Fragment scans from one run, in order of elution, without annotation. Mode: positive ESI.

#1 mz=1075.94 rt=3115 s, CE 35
**Large (25-100%)** 1043.822, 1040.555, 1037.849, 1015.272, 940.248, 888.834, 792.402, 779.326, 719.411, 682.363

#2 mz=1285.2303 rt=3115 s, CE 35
**Large (25-100%)** 1268.576, 1225.644, 1169.733, 1169.063, 1152.915, 1151.670, 1107.411, 1106.655, 1094.932, 736.323

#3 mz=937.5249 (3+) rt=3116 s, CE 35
**Large (25-100%)** 1989.005, 1987.633, 1949.941, 1948.442, 1939.582, 1290.715, 1185.679, 1035.048, 898.604, 860.753

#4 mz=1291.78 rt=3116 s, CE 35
**Large (25-100%)** 1267.836, 1262.451, 1253.185, 1228.056, 1219.794, 1214.871, 1179.091, 1054.918, 903.077, 766.181

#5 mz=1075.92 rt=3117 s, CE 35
**Large (25-100%)** 1056.579, 967.936, 958.758, 878.686, 704.263
**Small (0-25%)** 826.246, 813.095, 663.431, 580.892

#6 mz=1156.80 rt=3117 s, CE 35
**Large (25-100%)** 1137.418, 1094.846, 1033.297, 943.452, 859.336, 844.518, 594.359
**Small (0-25%)** 1128.791, 855.673, 367.132

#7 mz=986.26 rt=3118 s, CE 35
**Large (25-100%)** 965.425, 949.149, 941.361, 901.605, 828.047, 589.863
**Small (0-25%)** 966.914, 957.494, 936.261, 826.236

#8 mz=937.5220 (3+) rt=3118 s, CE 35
**Large (25-100%)** 1988.839, 1980.714, 1290.719, 1185.616, 898.663
**Small (0-25%)** 1998.881, 1940.720, 1858.159, 1035.087, 830.451

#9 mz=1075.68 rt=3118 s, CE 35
**Large (25-100%)** 1058.634, 1056.853, 860.678, 624.403, 299.219
**Small (0-25%)** 919.435, 870.677, 755.294, 745.665, 681.350

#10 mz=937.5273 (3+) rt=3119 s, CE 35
**Large (25-100%)** 1978.567, 1964.749, 1291.033, 1185.916, 1035.262, 898.619, 830.660
**Small (0-25%)** 1970.272, 1966.478, 1151.813

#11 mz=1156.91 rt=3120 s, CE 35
**Large (25-100%)** 1122.208, 1041.969, 1014.376, 989.088, 981.765, 708.390, 609.470, 398.300
**Small (0-25%)** 1051.225, 898.889

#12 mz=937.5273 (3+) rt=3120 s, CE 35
**Large (25-100%)** 1999.909, 1997.101, 1994.937, 1982.469, 1290.737, 1185.706, 1035.104, 898.551
**Small (0-25%)** 1998.633, 830.559

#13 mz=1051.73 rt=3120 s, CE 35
**Large (25-100%)** 1035.503, 1034.852, 1023.607, 999.054, 979.870, 945.441, 709.503, 679.488
**Small (0-25%)** 666.697, 632.854

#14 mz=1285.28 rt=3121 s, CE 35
**Large (25-100%)** 1226.199, 1223.443, 1217.467, 1158.802, 1152.593, 1151.754, 993.617, 985.251, 875.594, 862.278

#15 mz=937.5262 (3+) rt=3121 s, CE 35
**Large (25-100%)** 1997.372, 1990.984, 1987.020, 1934.847, 1290.958, 1185.874, 1151.831, 1035.738, 1035.026, 898.674

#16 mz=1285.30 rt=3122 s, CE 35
**Large (25-100%)** 1226.235, 1169.417
**Small (0-25%)** 1265.912, 1260.487, 1206.364, 1153.760, 1152.030, 1107.793, 1106.216, 898.761

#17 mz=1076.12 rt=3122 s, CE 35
**Large (25-100%)** 1057.622, 1055.997, 1054.836, 1024.122, 942.628, 897.444, 754.627, 743.142, 725.134
**Small (0-25%)** 1056.620

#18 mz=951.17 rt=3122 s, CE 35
**Large (25-100%)** 929.142, 924.328, 923.265, 913.905, 907.408, 849.255, 843.603, 794.552, 504.423
**Small (0-25%)** 891.364

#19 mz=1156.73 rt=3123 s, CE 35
**Large (25-100%)** 1138.842, 1121.781, 1090.908, 1042.588, 968.093, 828.966

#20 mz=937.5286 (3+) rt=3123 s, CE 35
**Large (25-100%)** 1993.108, 1290.966, 1186.191, 1185.539, 1035.717, 1035.037, 898.617, 830.456
**Small (0-25%)** 1878.042, 859.269

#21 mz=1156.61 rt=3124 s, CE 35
**Large (25-100%)** 1071.518, 847.281, 809.307
**Small (0-25%)** 1101.003

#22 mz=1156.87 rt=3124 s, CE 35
**Large (25-100%)** 1088.172, 1086.307, 979.074, 865.345, 714.617, 709.568, 429.431
**Small (0-25%)** 940.643, 921.599, 734.709

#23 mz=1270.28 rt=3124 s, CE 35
**Large (25-100%)** 1079.175, 1034.388, 894.747, 684.852, 506.305
**Small (0-25%)** 1150.510, 1035.499, 956.857, 936.300, 357.335

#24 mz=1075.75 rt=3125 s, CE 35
**Large (25-100%)** 1029.240, 951.374, 935.886, 831.098, 772.447, 585.807
**Small (0-25%)** 789.902

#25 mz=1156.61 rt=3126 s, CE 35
**Large (25-100%)** 1117.568, 1096.735, 1009.839, 878.358
**Small (0-25%)** 1121.004, 1016.403, 844.230, 827.919, 393.680

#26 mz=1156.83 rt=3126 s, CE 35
**Large (25-100%)** 1009.325, 662.252, 658.420

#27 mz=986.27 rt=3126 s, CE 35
**Large (25-100%)** 969.464, 959.047, 956.840, 950.422, 868.010
**Small (0-25%)** 963.393, 941.957, 792.816, 779.818, 725.283

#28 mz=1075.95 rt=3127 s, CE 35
**Large (25-100%)** 1053.876, 1052.911, 987.987, 970.586, 719.040
**Small (0-25%)** 1046.568, 1044.464, 954.327

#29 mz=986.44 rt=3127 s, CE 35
**Large (25-100%)** 966.392, 965.458, 964.795, 961.556, 957.672, 912.465, 884.306, 856.000, 792.606, 742.361

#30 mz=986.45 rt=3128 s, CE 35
**Large (25-100%)** 968.977, 965.693, 937.990, 868.020
**Small (0-25%)** 969.744, 966.522, 946.947, 814.444, 682.889, 576.580

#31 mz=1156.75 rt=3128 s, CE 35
**Large (25-100%)** 1134.328, 1035.496, 998.240, 986.609, 977.511, 776.408, 769.221, 703.110
**Small (0-25%)** 862.908, 665.022

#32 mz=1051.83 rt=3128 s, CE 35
**Large (25-100%)** 994.197, 991.422, 988.822, 919.439
**Small (0-25%)** 1033.880, 984.187, 935.186, 904.848, 849.290, 693.061

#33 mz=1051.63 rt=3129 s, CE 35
**Large (25-100%)** 1033.558, 860.930, 756.457, 656.465, 574.953

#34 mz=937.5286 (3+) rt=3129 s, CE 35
**Large (25-100%)** 1988.654, 1978.424, 1966.852, 1961.725, 1929.764
**Small (0-25%)** 1976.200, 1947.557, 1933.131, 1923.499, 898.392

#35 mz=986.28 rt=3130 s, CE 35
**Large (25-100%)** 969.844, 949.469, 941.007, 921.517, 844.710, 791.811, 725.510
**Small (0-25%)** 939.295, 906.666, 864.206

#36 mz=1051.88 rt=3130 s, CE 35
**Large (25-100%)** 1019.667, 955.745, 828.822
**Small (0-25%)** 961.731, 862.605, 807.711, 793.558, 469.181

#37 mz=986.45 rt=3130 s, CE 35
**Large (25-100%)** 972.896, 970.758, 965.269, 949.667, 928.605, 908.949, 901.071, 825.927, 791.969, 754.072

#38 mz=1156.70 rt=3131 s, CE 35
**Large (25-100%)** 1136.703, 1058.812, 1044.549, 1042.618, 837.292
**Small (0-25%)** 1133.171, 799.242, 775.159, 412.262, 335.095

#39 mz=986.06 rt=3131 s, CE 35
**Large (25-100%)** 968.456, 965.807, 959.116, 942.941, 941.723, 939.680, 918.157, 900.133, 742.492, 654.287

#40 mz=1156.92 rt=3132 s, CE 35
**Large (25-100%)** 1131.520, 1043.213, 633.453
**Small (0-25%)** 1139.075, 1138.131, 951.355, 894.112, 837.665, 781.878, 457.143

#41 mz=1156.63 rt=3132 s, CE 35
**Large (25-100%)** 1126.654, 971.213, 907.542, 899.714, 838.448, 614.473, 575.120
**Small (0-25%)** 868.747, 709.611, 408.772

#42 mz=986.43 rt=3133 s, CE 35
**Large (25-100%)** 970.555, 969.420, 967.129, 965.971, 960.094, 956.857, 929.200, 881.985, 864.455, 861.312

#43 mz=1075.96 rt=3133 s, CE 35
**Large (25-100%)** 1054.370, 1053.128, 962.950
**Small (0-25%)** 878.618, 864.116, 848.109, 792.132, 775.807, 753.976, 748.058

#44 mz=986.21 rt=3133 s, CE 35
**Large (25-100%)** 969.323, 965.785, 964.510, 958.975, 941.448, 930.460, 783.765, 771.993, 742.821, 647.549

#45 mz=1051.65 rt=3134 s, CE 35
**Large (25-100%)** 1034.563, 1032.177, 1002.311, 987.533, 963.556, 956.591, 476.143
**Small (0-25%)** 983.679, 474.358

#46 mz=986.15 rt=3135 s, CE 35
**Large (25-100%)** 969.699, 964.792, 957.567, 954.287, 939.943, 882.522
**Small (0-25%)** 949.557, 873.802, 870.691, 615.894

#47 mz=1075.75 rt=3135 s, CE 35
**Large (25-100%)** 908.187, 863.168, 846.766, 683.858, 627.123, 380.444
**Small (0-25%)** 956.608, 945.292, 465.800

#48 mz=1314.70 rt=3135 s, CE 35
**Large (25-100%)** 1301.343, 1289.131, 1236.207, 1233.020, 1151.812, 673.886
**Small (0-25%)** 1230.574, 1152.706, 1094.994, 1080.195

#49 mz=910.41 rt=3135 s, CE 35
**Large (25-100%)** 897.488, 894.877, 877.646, 821.287, 810.871, 741.529, 726.258, 682.707, 672.457, 577.051

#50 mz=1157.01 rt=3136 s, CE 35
**Large (25-100%)** 1133.375, 1046.907
**Small (0-25%)** 1138.578, 1137.755, 1136.866, 1132.475, 1047.949, 898.282, 820.750, 731.834

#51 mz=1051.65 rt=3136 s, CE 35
**Large (25-100%)** 1024.291, 1023.545, 1021.360, 1018.262, 937.974, 935.151, 883.101
**Small (0-25%)** 1032.904, 999.263, 532.157

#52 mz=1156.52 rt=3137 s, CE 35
**Large (25-100%)** 1134.742, 1133.460, 1125.870, 1121.298, 1052.276, 1021.992, 977.487, 940.459, 539.222, 439.243

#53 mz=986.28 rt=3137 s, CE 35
**Large (25-100%)** 969.263, 965.093, 937.991, 936.181, 846.742
**Small (0-25%)** 967.120, 957.691, 919.038, 917.216, 742.738

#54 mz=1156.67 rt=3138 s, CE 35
**Large (25-100%)** 1145.067, 1139.355, 1124.070, 1089.776, 1073.021, 980.093, 897.804, 778.737
**Small (0-25%)** 821.526, 759.536

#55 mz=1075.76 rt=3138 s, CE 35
**Large (25-100%)** 1056.496, 1037.460, 1036.741
**Small (0-25%)** 1058.700, 1021.975, 909.797, 908.879, 669.023

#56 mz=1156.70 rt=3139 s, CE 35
**Large (25-100%)** 1143.078, 1133.922, 1130.497, 1104.869, 1087.620, 1059.299, 913.584, 809.299, 650.053, 601.688

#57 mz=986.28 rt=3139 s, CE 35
**Large (25-100%)** 969.541, 967.482, 965.543, 941.621, 937.774, 918.949, 915.544, 902.285, 881.610
**Small (0-25%)** 957.098

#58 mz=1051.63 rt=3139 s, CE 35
**Large (25-100%)** 1035.148, 1018.784, 1015.464, 997.323, 937.783, 908.103
**Small (0-25%)** 1023.498, 871.981, 827.798, 544.570

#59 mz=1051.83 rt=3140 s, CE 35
**Large (25-100%)** 1035.422, 1028.848, 970.744, 924.624, 922.327
**Small (0-25%)** 1034.495, 1033.613, 759.671, 737.665, 710.520

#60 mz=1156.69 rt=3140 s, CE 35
**Large (25-100%)** 1141.149, 1140.292, 1139.146, 1135.301, 1106.595, 1043.384, 1000.373, 799.245, 527.608
**Small (0-25%)** 1093.609

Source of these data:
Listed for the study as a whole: food metagenome, blank sample
Instrument: LTQ-FT (Thermo Fisher Scientific)
This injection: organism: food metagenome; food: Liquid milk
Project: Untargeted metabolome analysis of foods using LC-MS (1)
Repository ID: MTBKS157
